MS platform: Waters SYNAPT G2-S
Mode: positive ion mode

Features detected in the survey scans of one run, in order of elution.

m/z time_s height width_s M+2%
507.0512 580 7.0e4 12 16
195.9772 580 6.4e4 12 -
137.0461 580 1.1e4 17 -
263.9432 589 2.3e4 12 -
361.9197 589 1.6e4 16 -
401.8547 589 1.6e4 12 -
162.1128 594 1.9e5 12 -
200.0685 594 4.2e4 12 -
103.0395 594 1.6e4 12 -
176.8755 598 1.3e6 26 20
136.9407 598 1.6e5 17 -
234.9171 598 1.0e5 17 -
372.8286 598 5.7e4 17 -
470.8052 598 3.5e4 17 -
666.7580 598 3.4e4 26 -
804.6698 598 3.1e4 17 -
568.7823 598 2.9e4 17 -
314.7871 598 2.5e4 33 -
412.7635 598 2.4e4 17 -
608.7163 598 2.3e4 17 -
138.9388 598 2.2e4 17 -
668.7570 598 2.1e4 21 -
374.8268 598 2.0e4 17 -
510.7395 598 1.9e4 17 51
290.8829 598 1.8e4 17 -
330.8184 598 1.8e4 17 -
706.6932 598 1.6e4 17 -
180.8720 598 1.5e4 26 -
570.7793 598 1.5e4 17 -
526.7708 598 1.3e4 17 -
746.6279 598 1.3e4 17 -
610.7149 598 1.2e4 17 -
844.6046 598 1.2e4 17 -
428.7944 598 1.2e4 17 -
846.6035 598 1.1e4 17 -
748.6258 598 1.1e4 17 -
566.7062 598 1.1e4 21 -
370.7531 598 1.1e4 33 -
414.7615 598 1.0e4 21 -
371.1124 610 1.3e4 12 -
304.1753 615 4.5e5 14 -
296.0657 615 3.5e4 38 -
168.0771 619 1.4e4 12 -
407.1066 619 1.2e4 12 -
385.1279 623 2.4e5 12 -
222.9882 623 1.8e5 12 -
423.0838 623 1.2e5 12 -
136.0622 623 9.4e4 16 -
250.0741 623 6.2e4 12 -
130.0502 623 6.1e4 16 -
461.0392 623 5.9e4 12 -
134.0276 623 4.9e4 12 -
422.1051 623 3.6e4 16 -
146.0928 623 1.1e4 12 -
588.1888 627 2.8e5 12 12
334.1854 627 1.7e5 12 -
359.2031 627 1.4e5 12 -
308.0912 627 3.1e4 21 -
276.1442 627 2.2e4 12 -
459.1461 627 2.2e4 16 -
397.1586 627 1.8e4 12 -
435.1149 627 1.3e4 21 -
189.0871 627 1.1e4 12 -
110.0717 631 8.1e4 25 -
328.0902 631 6.2e4 12 -
156.0772 631 3.8e4 21 -
273.1077 631 3.3e4 17 -
290.1343 631 3.2e4 16 -
385.0407 631 2.3e4 16 -
264.9984 631 1.4e4 16 -
236.0795 631 1.2e4 21 -
332.1699 636 1.3e5 17 -
146.1180 636 1.3e5 14 -
347.0846 636 6.5e4 17 -
104.1075 636 2.9e4 17 -
291.1183 636 2.4e4 17 -
225.0868 636 1.8e4 17 -
309.1286 636 1.5e4 17 -
227.0429 636 1.3e4 12 -
208.0604 636 1.2e4 17 -
750.2392 636 1.1e4 14 -
147.0770 636 1.1e4 17 -
290.1595 639 5.4e5 14 -
288.1437 639 5.6e4 14 -
350.0840 639 5.2e4 21 9
369.2488 639 2.4e4 30 -
274.1869 639 2.2e4 17 -
404.1050 639 1.5e4 17 -
526.0379 644 1.6e5 17 -
270.0638 644 9.4e4 17 -
252.0534 644 5.2e4 17 -
432.1158 644 1.5e4 12 -
276.1440 648 1.6e6 14 -
160.1336 648 3.5e5 12 -
262.1283 648 1.4e5 14 -
334.1855 648 1.0e5 12 -
101.0602 648 3.5e4 12 -
342.1329 648 1.8e4 14 -
288.2276 648 1.6e4 12 -
348.0700 653 5.1e5 16 -
296.0657 653 4.0e5 12 6
560.0776 653 2.1e5 16 -
236.9923 653 6.9e4 12 -
557.1460 653 4.8e4 12 -
542.0661 653 2.0e4 12 -
258.1103 657 4.6e6 17 1
104.1076 657 2.5e6 17 -
184.0736 657 2.8e5 21 -
442.9644 657 1.3e5 12 9
125.0004 657 4.5e4 12 -
524.0564 657 4.2e4 17 -
240.0994 657 2.8e4 12 -
428.0356 657 1.5e4 21 -
138.0553 657 1.4e4 12 -
306.1545 660 5.1e5 16 -
324.1285 660 1.0e5 16 -
162.0764 660 6.9e4 16 -
342.1388 660 4.5e4 12 -
144.0659 660 2.9e4 16 -
127.0395 660 1.9e4 16 -
325.1127 660 1.7e4 21 -
292.1029 660 1.2e4 26 -
381.0788 665 1.3e6 21 8
365.1049 665 2.5e5 21 -
380.0944 665 1.6e5 17 -
361.2073 665 3.9e4 14 -
145.0499 665 3.6e4 21 -
178.0726 665 2.3e4 17 -
364.1206 665 2.3e4 17 -
163.0603 665 1.4e4 17 -
369.2124 669 4.7e4 17 -
357.2125 669 4.6e4 22 -
177.0871 669 1.8e4 17 -
421.1208 669 1.4e4 12 -
631.1475 669 1.3e4 17 -
159.0767 669 1.0e4 26 -
348.0702 674 4.9e6 14 2
261.1445 674 4.5e6 14 -
136.0622 674 2.2e6 14 -
386.0254 674 1.8e5 14 -
344.1462 674 1.3e5 17 -
550.1253 674 4.9e4 17 -
250.0932 674 1.9e4 22 -
442.9641 678 1.4e5 26 -
370.0514 678 3.7e4 17 -
809.0081 678 3.5e4 22 -
389.2383 678 1.4e4 14 -
291.1186 678 1.2e4 26 -
426.9902 683 2.0e5 12 -
234.0970 683 1.5e4 21 -
390.9887 686 2.4e4 12 -
238.9668 686 2.4e4 12 -
234.9978 686 2.2e4 33 -
365.1054 690 2.5e5 30 4
260.1716 690 6.9e4 12 -
280.0918 690 3.1e4 30 -
305.0839 690 3.1e4 21 -
296.0657 690 2.7e4 30 -
493.1623 690 1.7e4 16 -
515.1440 690 1.4e4 12 -
128.9541 695 3.6e5 21 -
104.9928 695 9.2e4 17 -
316.9205 695 8.0e4 21 -
292.9592 695 6.0e4 17 -
186.9955 695 5.9e4 17 -
186.9120 695 4.2e4 17 -
234.9176 695 4.0e4 21 -
274.9099 695 3.7e4 21 -
256.9796 695 3.3e4 17 -
340.8814 695 3.0e4 21 -
398.9229 695 2.9e4 17 -
446.8452 695 2.5e4 21 -
142.9486 695 2.4e4 17 -
268.9148 695 2.2e4 17 -
480.9260 695 2.1e4 14 -
356.9128 695 2.0e4 21 -
644.9316 695 2.0e4 14 -
438.9151 695 2.0e4 21 -
250.9488 695 1.9e4 21 -
668.8926 695 1.9e4 14 -
586.8897 695 1.8e4 14 -
206.9406 695 1.8e4 17 -
504.8869 695 1.8e4 21 -
422.8841 695 1.7e4 21 -
552.8089 695 1.7e4 17 -
400.9558 695 1.5e4 16 -
144.9278 695 1.5e4 26 -
462.8764 695 1.4e4 21 -
228.9226 695 1.2e4 14 -
544.8794 695 1.2e4 17 -
605.7905 695 1.2e4 17 -
610.8503 695 1.2e4 17 -
528.8483 695 1.2e4 21 -
520.9182 695 1.2e4 14 -
626.8818 695 1.2e4 14 -
634.8126 695 1.2e4 21 -
774.8522 695 1.1e4 17 -
602.9202 695 1.1e4 14 -
332.9517 695 1.1e4 14 -
568.8403 695 1.1e4 17 -
124.9378 695 1.1e4 21 -
380.8739 699 2.1e4 26 -
486.8378 699 1.1e4 21 -
364.1211 708 1.2e6 21 -
380.0946 708 3.6e5 17 8
428.0359 708 1.4e5 12 -
244.0790 708 1.1e5 17 -
366.1254 708 2.7e4 26 -
143.0320 708 2.0e4 17 -
451.0202 708 1.8e4 12 -
296.9535 708 1.2e4 21 -
314.9635 708 1.2e4 30 -
260.0530 708 1.1e4 17 -
655.1679 713 4.9e4 12 -
189.1598 713 1.6e4 51 -
246.1556 713 1.3e4 12 -
511.0951 716 1.6e5 13 -
668.1555 716 6.3e4 13 -
164.9302 716 4.4e4 18 -
284.8883 716 2.2e4 13 -
404.8463 716 2.0e4 13 -
277.1388 716 1.7e4 13 -
382.8652 716 1.7e4 13 -
244.8961 716 1.6e4 16 -
324.1284 720 6.2e5 16 -
306.1179 720 4.7e5 21 -
342.1389 720 4.3e5 16 -
489.1132 720 2.9e5 13 -
283.0185 720 2.8e5 16 -
566.1934 720 1.5e5 21 -
162.0763 720 1.3e5 16 -
265.0081 720 9.4e4 16 -
144.0659 720 8.0e4 16 -
180.0869 720 6.1e4 16 -
305.0003 720 5.7e4 16 -
222.0970 720 5.3e4 16 -
204.0868 720 4.9e4 21 -
368.0222 720 2.9e4 16 -
126.0554 720 2.5e4 30 -
424.9583 720 2.2e4 18 -
130.0501 720 2.1e4 16 -
145.0499 720 1.5e4 13 -
320.9744 720 1.4e4 18 -
286.9898 720 1.3e4 18 -
138.0552 720 1.3e4 21 -
127.0394 720 1.2e4 18 -
258.1096 725 1.1e4 35 -
484.2748 729 2.1e4 23 -
425.2375 729 1.9e4 21 -
246.0800 729 1.5e4 30 -
422.2231 734 6.5e4 14 -
171.1494 734 1.7e4 30 -
188.1758 734 1.2e4 30 -
100.0762 734 1.1e4 35 -
428.0356 738 2.1e5 17 -
450.0173 738 4.4e4 17 -
282.0342 738 3.6e4 26 -
136.0621 738 3.4e4 30 -
222.9976 738 2.9e4 21 -
812.4028 738 2.8e4 21 -
568.1848 738 1.9e4 34 -
283.0185 743 3.2e5 16 -
304.1607 743 1.8e5 16 -
633.2325 743 8.7e4 12 -
239.1498 743 7.7e4 16 -
508.0014 743 6.6e4 12 -
529.9826 743 2.4e4 16 -
180.0768 743 2.2e4 16 -
265.0080 743 2.2e4 12 -
584.1760 743 2.1e4 21 -
671.1872 743 1.3e4 25 -
272.1712 746 1.4e4 51 -
584.1572 746 1.1e4 16 -
348.0696 750 8.6e4 16 -
427.0939 750 4.0e4 16 -
789.3874 750 1.8e4 13 -
799.1926 750 1.8e4 18 -
848.3992 750 1.2e4 30 -
613.1584 755 7.3e6 14 16
484.1154 755 1.6e6 14 10
635.1394 755 9.1e5 14 11
355.0737 755 6.6e5 14 8
651.1133 755 3.6e5 14 17
775.2098 755 3.0e5 13 -
538.1260 755 2.4e5 14 -
595.1472 755 2.0e5 14 -
130.0503 755 1.7e5 18 -
307.0826 755 1.4e5 14 -
409.0839 755 1.3e5 14 -
231.0433 755 9.4e4 14 -
308.0890 755 7.5e4 14 -
298.5694 755 5.8e4 14 -
757.1989 755 4.8e4 13 -
275.5666 755 4.5e4 14 -
550.1254 755 3.5e4 18 -
243.0433 755 3.3e4 18 -
177.0330 755 2.4e4 18 -
421.0834 755 1.9e4 18 -
479.2442 759 1.2e4 17 -
527.1570 764 4.4e6 17 4
543.1311 764 1.8e6 17 10
526.1728 764 1.9e5 17 -
486.1804 764 1.0e5 17 -
504.1909 764 8.3e4 17 -
542.1464 764 7.1e4 17 -
180.0874 764 3.1e4 17 -
325.1123 764 2.5e4 17 -
162.0765 764 2.0e4 17 -
324.1285 764 1.8e4 17 -
232.1403 764 1.7e4 17 -
145.0499 764 1.6e4 17 -
342.1389 764 1.3e4 17 -
163.0603 764 1.2e4 17 -
144.0659 764 1.1e4 17 -
130.0866 768 1.9e4 34 -
466.2132 773 7.1e4 12 -
508.0014 773 1.6e4 35 -
664.7831 773 1.2e4 26 -
232.0369 780 1.7e4 17 -
787.2352 785 2.0e4 14 -
771.2616 785 1.8e4 17 -
431.2346 785 1.3e4 17 -
184.0734 789 2.0e6 12 1
367.1384 789 2.6e5 12 -
125.0001 789 1.2e5 17 -
104.1073 789 7.8e4 12 -
206.0552 789 3.4e4 17 -
146.9819 789 2.0e4 17 -
166.0626 789 1.1e4 17 -
262.0502 794 3.2e4 17 -
222.0289 794 2.7e4 17 -
295.1493 797 1.6e4 21 -
250.0930 802 2.0e4 21 -
759.3692 802 1.1e4 25 -
542.1463 806 1.4e5 17 -
526.1724 806 9.6e4 17 -
504.1904 806 5.1e4 17 -
486.1800 806 1.6e4 12 -
746.2100 827 1.3e4 21 -
666.2426 836 2.9e5 17 -
704.1981 836 2.0e5 17 -
688.2243 836 1.7e5 17 -
648.2321 836 8.1e4 17 -
839.5517 836 2.9e4 12 -
799.5734 836 2.7e4 17 -
839.3544 836 2.6e4 12 -
799.6205 836 2.5e4 17 -
839.4046 836 2.1e4 21 -
763.2293 836 2.0e4 12 -
763.1807 836 2.0e4 17 -
763.3192 836 1.9e4 17 -
839.6011 836 1.8e4 21 -
799.3801 836 1.5e4 17 -
763.2770 836 1.5e4 25 -
799.3339 836 1.1e4 35 -
730.1327 836 1.1e4 17 -
705.1829 840 1.4e6 16 12
689.2090 840 1.3e6 16 6
839.5018 840 2.7e4 12 -
325.1119 840 2.3e4 16 -
839.4563 840 2.2e4 26 -
799.4761 840 1.9e4 12 -
839.3094 840 1.6e4 21 -
704.1982 875 9.2e4 17 -
666.2424 875 4.5e4 17 -
688.2246 875 3.5e4 17 -
828.2947 896 4.0e4 26 -
765.0854 899 1.2e4 12 -
605.3078 922 3.8e4 16 -
832.2379 925 7.9e4 26 66
404.1740 925 3.5e4 21 -
360.1847 925 1.8e4 26 -
347.1209 925 1.3e4 21 -
442.1299 929 1.1e4 29 16
266.1595 934 1.7e4 33 -
203.1506 937 1.2e5 29 -
281.0507 946 1.3e4 176 19
841.6639 951 1.2e4 25 -
815.6470 951 1.1e4 25 -
843.6798 954 1.8e4 25 -
829.6643 954 1.3e4 24 -
817.6630 958 1.6e4 29 19
831.6794 958 1.5e4 32 26
355.0692 963 1.8e4 136 -
845.6949 966 1.9e4 32 22
758.2192 1037 6.9e4 246 57
684.2010 1037 6.3e4 239 49
611.1831 1037 1.7e4 310 -
612.1809 1086 1.3e4 300 -
